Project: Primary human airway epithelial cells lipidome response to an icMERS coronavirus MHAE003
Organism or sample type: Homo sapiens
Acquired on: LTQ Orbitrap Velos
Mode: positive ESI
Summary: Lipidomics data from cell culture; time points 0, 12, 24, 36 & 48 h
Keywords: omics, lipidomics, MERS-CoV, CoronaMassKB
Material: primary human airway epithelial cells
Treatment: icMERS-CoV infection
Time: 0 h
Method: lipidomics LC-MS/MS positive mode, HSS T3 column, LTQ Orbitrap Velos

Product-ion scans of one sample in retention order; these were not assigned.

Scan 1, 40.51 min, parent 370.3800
[195.0359, 999]
[116.9679, 202]
[300.3268, 85]
[352.3892, 72]
[310.9965, 52]
[268.9484, 48]
[95.0855, 39]
[109.1010, 37]
[329.0089, 35]
[118.9831, 32]
[340.3559, 30]
[97.1014, 29]
[159.0149, 29]
[328.0837, 27]
[282.3153, 25]
[325.3346, 22]

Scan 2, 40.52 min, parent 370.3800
[352.3433, 999]
[342.3481, 747]
[353.2614, 441]
[325.4036, 394]
[328.9828, 375]
[195.0229, 139]
[300.3744, 133]
[340.3805, 117]
[311.2106, 93]
[341.4188, 91]
[328.3127, 86]
[336.4181, 73]
[323.6791, 67]
[338.3909, 63]
[307.2799, 59]
[312.3591, 58]
[334.3347, 55]
[362.2552, 53]
[296.2382, 49]
[322.1682, 47]
[309.3615, 43]
[203.2036, 41]
[295.2623, 38]
[201.1510, 36]
[320.7833, 31]
[268.9412, 31]
[240.2110, 31]
[118.1402, 30]
[361.3246, 29]
[165.1924, 27]
[313.1201, 24]
[198.1923, 23]
[337.2897, 23]
[343.0413, 23]
[283.1930, 22]
[124.0836, 22]

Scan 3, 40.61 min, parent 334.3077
[317.1634, 999]
[271.2996, 935]
[277.2340, 812]
[299.0331, 724]
[97.0811, 666]
[276.1360, 535]
[85.0818, 531]
[137.0788, 525]
[188.1083, 475]
[180.1696, 464]
[201.0521, 443]
[131.0386, 412]
[138.1157, 388]
[250.2869, 368]
[195.2284, 342]
[89.0682, 328]
[251.1773, 322]
[151.1163, 311]
[101.1252, 308]
[315.3727, 297]
[216.9408, 294]
[246.2701, 293]
[223.1408, 276]
[115.0793, 274]
[274.2358, 267]
[231.1073, 265]
[134.0833, 247]
[236.2856, 245]
[254.1595, 238]
[255.1690, 222]
[193.0379, 217]
[280.9008, 215]
[275.0656, 198]
[230.0675, 195]
[83.0445, 166]
[198.0432, 164]

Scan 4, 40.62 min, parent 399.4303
[299.2214, 999]
[381.3606, 353]
[255.2165, 269]
[199.0948, 194]
[273.2573, 123]
[382.3518, 109]
[231.1995, 106]
[300.1691, 64]
[129.1117, 53]
[341.4109, 51]
[339.3738, 47]
[325.3427, 34]
[311.3341, 26]
[269.2052, 24]
[287.3527, 23]
[273.8754, 21]

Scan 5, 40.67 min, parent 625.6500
[313.3560, 999]
[314.3528, 546]
[312.3376, 540]
[607.5416, 22]

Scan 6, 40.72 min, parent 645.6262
[533.3871, 999]
[598.5155, 481]
[491.3914, 225]
[312.3195, 214]
[303.3647, 197]
[334.3022, 195]
[485.3810, 184]
[325.7263, 183]
[95.0853, 182]
[504.1394, 180]
[496.5768, 170]
[125.8532, 153]
[216.0144, 151]
[375.2254, 150]

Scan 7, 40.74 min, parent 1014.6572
[528.6077, 999]
[852.8436, 370]
[690.7334, 220]
[510.7016, 133]
[996.8187, 84]
[851.8685, 79]
[997.8870, 74]
[529.4211, 45]
[492.7281, 32]
[1002.6785, 29]
[956.8336, 24]
[779.6459, 21]
[951.6223, 21]
[689.7920, 21]
[929.7302, 20]

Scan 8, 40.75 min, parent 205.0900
[149.0906, 999]
[187.2124, 745]
[188.1694, 299]
[163.1698, 295]
[164.0900, 282]
[149.9196, 143]
[169.1929, 124]
[158.0924, 106]
[161.1936, 97]
[135.1602, 73]
[145.1763, 59]
[136.8295, 41]
[109.0667, 22]
[108.1277, 20]

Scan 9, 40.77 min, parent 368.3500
[340.4236, 999]
[323.3878, 833]
[350.4151, 128]
[305.3552, 48]
[324.2814, 32]
[351.3629, 25]

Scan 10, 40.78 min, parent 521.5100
[503.5388, 999]
[504.4606, 386]
[239.2323, 189]
[463.4955, 179]
[285.2356, 168]
[191.2018, 102]
[485.4129, 86]
[465.4086, 83]
[502.8990, 82]
[447.4341, 77]
[121.1444, 76]
[209.1824, 74]
[401.4450, 74]
[265.2323, 73]
[389.4625, 70]
[505.2757, 70]
[377.4021, 67]
[135.0811, 64]
[476.5170, 63]
[477.5654, 61]
[123.1373, 55]
[433.4619, 51]
[493.4875, 48]
[137.1564, 45]
[459.3813, 45]
[437.3256, 43]
[179.0974, 42]
[379.3626, 42]
[283.2931, 39]
[479.5535, 36]
[513.1715, 36]
[462.4579, 35]
[251.2090, 35]
[449.7664, 33]
[375.3595, 32]
[143.0711, 32]

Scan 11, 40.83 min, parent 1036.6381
[874.7347, 999]
[875.7208, 330]
[527.3148, 38]

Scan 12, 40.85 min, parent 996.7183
[255.2234, 999]
[227.1886, 664]
[979.7949, 189]
[255.8395, 54]
[515.4439, 29]
[487.3768, 26]
[559.5030, 25]
[510.6035, 24]
[531.4536, 23]
[387.3067, 22]

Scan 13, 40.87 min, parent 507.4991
[489.5394, 999]
[255.2287, 466]
[227.1785, 384]
[498.9578, 381]
[490.3967, 70]
[256.2160, 58]
[253.2692, 52]
[449.4955, 50]
[228.1884, 44]
[460.5448, 38]
[433.2924, 35]
[225.0641, 34]
[475.5210, 32]
[479.7634, 30]
[450.3863, 24]
[405.4016, 23]
[335.3009, 23]
[241.0498, 23]
[391.2521, 21]
[269.3231, 21]
[376.8654, 20]

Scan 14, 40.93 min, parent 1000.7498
[255.2066, 999]
[227.1769, 622]
[983.8556, 93]
[255.8593, 59]
[299.3259, 49]
[387.2647, 48]
[359.3235, 40]
[271.1577, 39]
[228.1292, 23]
[982.8073, 20]

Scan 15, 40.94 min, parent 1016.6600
[530.6157, 999]
[529.6102, 988]
[854.8268, 771]
[528.6469, 634]
[998.8563, 353]
[692.8342, 268]
[511.2063, 196]
[853.8285, 195]
[691.0541, 190]
[691.7393, 114]
[981.0459, 95]
[855.7526, 90]
[733.2509, 87]
[852.8635, 85]
[856.6271, 82]
[829.6975, 75]
[512.6691, 74]
[694.2887, 67]
[838.7887, 64]
[871.0253, 62]
[374.3881, 57]
[999.6844, 56]
[535.5029, 54]
[900.7179, 52]
[836.8092, 50]
[504.6039, 50]
[580.5237, 44]
[997.7410, 44]
[750.7567, 41]
[931.9594, 40]
[986.8845, 39]
[665.5452, 37]
[755.5645, 37]
[511.8997, 35]
[956.5632, 34]
[806.6320, 33]

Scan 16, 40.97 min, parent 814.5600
[796.7201, 999]
[629.6388, 662]
[780.7361, 204]
[184.0450, 190]
[797.7510, 188]
[755.6073, 173]
[778.7295, 162]
[742.7526, 122]
[435.2403, 121]
[461.3540, 109]
[487.3730, 101]
[754.7030, 79]
[729.5820, 77]
[756.7021, 74]
[311.3199, 67]
[486.3179, 67]
[727.7040, 64]
[771.7565, 62]
[436.2205, 60]
[309.3027, 60]
[660.6533, 56]
[485.4209, 54]
[774.1925, 48]
[255.2343, 46]
[684.5626, 45]
[433.2236, 44]
[671.7091, 42]
[607.7551, 41]
[737.5453, 41]
[390.4253, 40]
[434.2469, 39]
[361.4025, 39]
[548.4349, 39]
[691.6644, 36]
[554.9089, 36]
[770.6947, 35]

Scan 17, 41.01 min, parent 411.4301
[393.4045, 999]
[351.2845, 281]
[394.4629, 165]
[365.4257, 135]
[382.4658, 127]
[355.2631, 126]
[375.4266, 113]
[369.3724, 102]
[217.0618, 94]
[100.1030, 91]
[353.3879, 77]
[109.1413, 68]
[127.0161, 67]
[285.2641, 56]
[297.2403, 47]
[123.1498, 46]
[337.3676, 46]
[267.3268, 45]
[352.2519, 44]
[313.3886, 38]
[355.8916, 36]
[327.1737, 35]
[299.3353, 35]
[281.3022, 33]
[309.2863, 29]
[338.3388, 29]
[266.2659, 29]
[379.2322, 28]
[151.1443, 26]
[349.2226, 26]
[193.1719, 26]
[380.4375, 25]
[391.4782, 24]
[178.1416, 22]
[395.2425, 22]
[165.1992, 21]

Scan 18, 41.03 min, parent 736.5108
[718.7256, 999]
[719.6826, 649]
[184.1325, 571]
[595.6123, 428]
[651.5277, 336]
[678.7291, 259]
[701.7860, 228]
[309.3345, 183]
[693.5463, 172]
[673.8075, 166]
[390.4077, 166]
[725.7798, 137]
[237.2728, 121]
[496.5503, 118]
[676.6075, 110]
[677.9178, 110]
[592.8738, 109]
[551.6562, 109]
[185.1393, 106]
[638.7827, 103]
[480.4134, 92]
[637.5767, 91]
[553.6594, 89]
[704.8300, 87]
[475.4684, 86]
[524.6245, 82]
[373.3776, 81]
[481.5275, 77]
[388.4611, 74]
[674.4453, 73]
[467.4669, 71]
[227.2796, 70]
[342.2014, 69]
[347.3970, 69]
[443.1131, 67]
[662.9174, 63]

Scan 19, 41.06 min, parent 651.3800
[539.2553, 999]
[595.3177, 507]
[184.0733, 207]
[651.3821, 115]
[483.1931, 111]
[185.0769, 44]

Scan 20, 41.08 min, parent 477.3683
[459.4210, 999]
[460.3093, 171]
[421.4287, 119]
[417.4117, 89]
[441.4538, 88]
[433.4890, 76]
[337.2416, 71]
[335.4139, 54]
[419.4141, 53]
[431.4474, 50]
[420.3469, 48]
[418.5085, 46]
[151.1567, 39]
[469.1746, 33]
[403.2736, 32]
[165.1749, 31]
[365.4021, 31]
[392.4196, 31]
[193.2413, 30]
[291.3105, 30]
[333.2567, 27]
[435.3647, 26]
[123.0730, 26]
[393.2313, 25]
[405.7492, 24]
[447.1036, 24]
[137.1739, 23]
[275.2844, 23]
[461.1935, 22]
[311.1347, 22]
[445.5052, 20]

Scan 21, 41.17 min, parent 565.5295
[565.5225, 999]
[109.1011, 457]
[97.1015, 308]
[123.1170, 300]
[95.0851, 261]
[140.1434, 212]
[201.1580, 203]
[163.1122, 201]
[133.0875, 184]
[154.0879, 177]
[242.7333, 174]
[465.4771, 162]
[291.7332, 156]
[420.4525, 154]
[471.0423, 147]

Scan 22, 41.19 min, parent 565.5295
[547.4347, 999]
[548.4781, 350]
[507.4190, 223]
[505.5066, 174]
[509.3707, 172]
[371.2534, 169]
[529.5444, 152]
[520.5876, 111]
[533.5917, 78]
[489.4557, 74]
[491.5902, 60]
[519.6203, 46]
[477.4683, 44]
[480.1243, 41]
[447.4370, 41]
[463.5478, 40]
[506.3629, 39]
[423.3955, 38]
[510.2290, 38]
[433.4619, 37]
[451.6814, 33]
[521.7103, 32]
[389.3671, 32]
[435.4322, 31]
[461.5559, 30]
[225.1843, 30]
[504.7186, 29]
[481.1255, 29]
[534.8589, 29]
[449.4838, 28]
[417.3584, 28]
[437.8435, 27]
[323.2844, 27]
[549.5113, 27]
[255.3043, 27]
[355.3913, 25]

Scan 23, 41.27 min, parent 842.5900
[657.6762, 999]
[824.6665, 719]
[842.5842, 550]
[808.7072, 270]
[757.5638, 234]
[825.6724, 150]
[782.7742, 119]
[582.6297, 96]
[701.7102, 84]
[784.6798, 79]
[783.7618, 77]
[742.2682, 71]
[779.5248, 69]
[806.7690, 62]
[728.7067, 61]
[184.0933, 60]
[529.5521, 57]
[798.3727, 57]
[688.6150, 49]
[508.1241, 36]
[770.7069, 35]
[524.6395, 33]
[755.6276, 33]
[461.1938, 33]
[662.4867, 33]
[722.5266, 32]
[462.2994, 31]
[488.3125, 31]
[535.6926, 30]
[390.4033, 30]
[560.4397, 28]
[504.4213, 28]
[810.7209, 27]
[447.4171, 27]
[726.8683, 26]
[479.4547, 26]

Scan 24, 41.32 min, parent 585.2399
[568.2706, 999]
[211.1794, 249]
[567.6309, 183]
[340.0257, 181]
[566.6959, 62]
[211.8276, 20]

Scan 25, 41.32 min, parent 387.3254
[201.1299, 999]
[369.3040, 89]
[173.0788, 84]
[219.1219, 77]
[201.8109, 66]
[331.2067, 58]

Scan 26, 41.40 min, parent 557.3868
[539.5371, 999]
[501.5280, 454]
[540.5066, 332]
[538.6414, 239]
[371.3759, 112]
[499.4505, 109]
[500.5519, 101]
[494.5151, 87]
[521.7379, 74]
[469.5529, 71]
[472.3440, 66]
[512.5440, 64]
[440.5356, 61]
[513.6263, 53]
[483.3786, 53]
[493.5428, 49]
[393.4856, 48]
[461.6939, 46]
[497.7590, 44]
[339.2238, 44]
[395.3529, 42]
[527.4454, 41]
[515.6670, 40]
[445.3945, 38]
[475.1232, 38]
[496.9862, 36]
[283.2308, 36]
[495.5889, 36]
[349.3367, 35]
[522.4161, 32]
[511.4997, 30]
[429.5057, 29]
[525.4235, 28]
[389.3787, 27]
[436.7251, 27]
[481.4612, 27]

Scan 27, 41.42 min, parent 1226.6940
[909.6144, 999]
[625.3253, 373]
[878.6707, 258]
[1141.5990, 172]
[967.5321, 168]
[635.3508, 159]
[1130.7734, 126]
[1082.2863, 106]
[1208.8188, 102]
[1210.7229, 85]
[874.6455, 85]
[812.6373, 82]
[910.6149, 79]
[1053.7128, 78]
[1168.7783, 77]
[341.2076, 74]
[1108.7216, 73]
[869.5436, 73]
[937.9307, 63]
[707.7761, 63]
[732.4120, 59]
[855.2029, 54]
[949.0618, 53]
[1183.4093, 52]
[914.7284, 52]
[601.0637, 51]
[818.5712, 51]
[1166.7903, 46]
[623.1992, 45]
[569.5120, 44]
[1124.8987, 43]
[1153.4590, 42]
[1035.3087, 42]
[1189.1211, 41]
[287.1217, 41]
[884.7183, 41]

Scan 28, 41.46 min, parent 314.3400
[296.3423, 999]

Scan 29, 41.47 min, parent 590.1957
[590.1949, 999]
[133.0864, 174]
[291.2328, 167]
[247.2072, 89]
[135.0818, 77]
[172.1380, 66]
[402.1933, 65]
[95.0247, 64]
[506.4408, 63]
[337.0999, 59]
[234.8465, 58]
[191.9811, 58]
[303.1658, 58]
[376.3449, 54]

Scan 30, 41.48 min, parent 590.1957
[573.4817, 999]
[572.5646, 547]
[571.6350, 286]
[529.5204, 125]
[554.6310, 111]
[544.7032, 97]
[527.3236, 90]
[532.5784, 86]
[530.3975, 65]
[553.6615, 65]
[531.4897, 54]
[491.4158, 50]
[548.2808, 46]
[545.6046, 46]
[488.4890, 44]
[336.2858, 43]
[555.4460, 42]
[534.4238, 41]
[447.2307, 41]
[461.4763, 39]
[402.3179, 38]
[559.5483, 36]
[583.8820, 34]
[558.6627, 33]
[249.1569, 33]
[543.5160, 31]
[423.2868, 31]
[489.4419, 30]
[462.4970, 30]
[503.3775, 30]
[283.1730, 30]
[574.9527, 30]
[379.3960, 30]
[504.7828, 29]
[309.3462, 28]
[546.3368, 28]
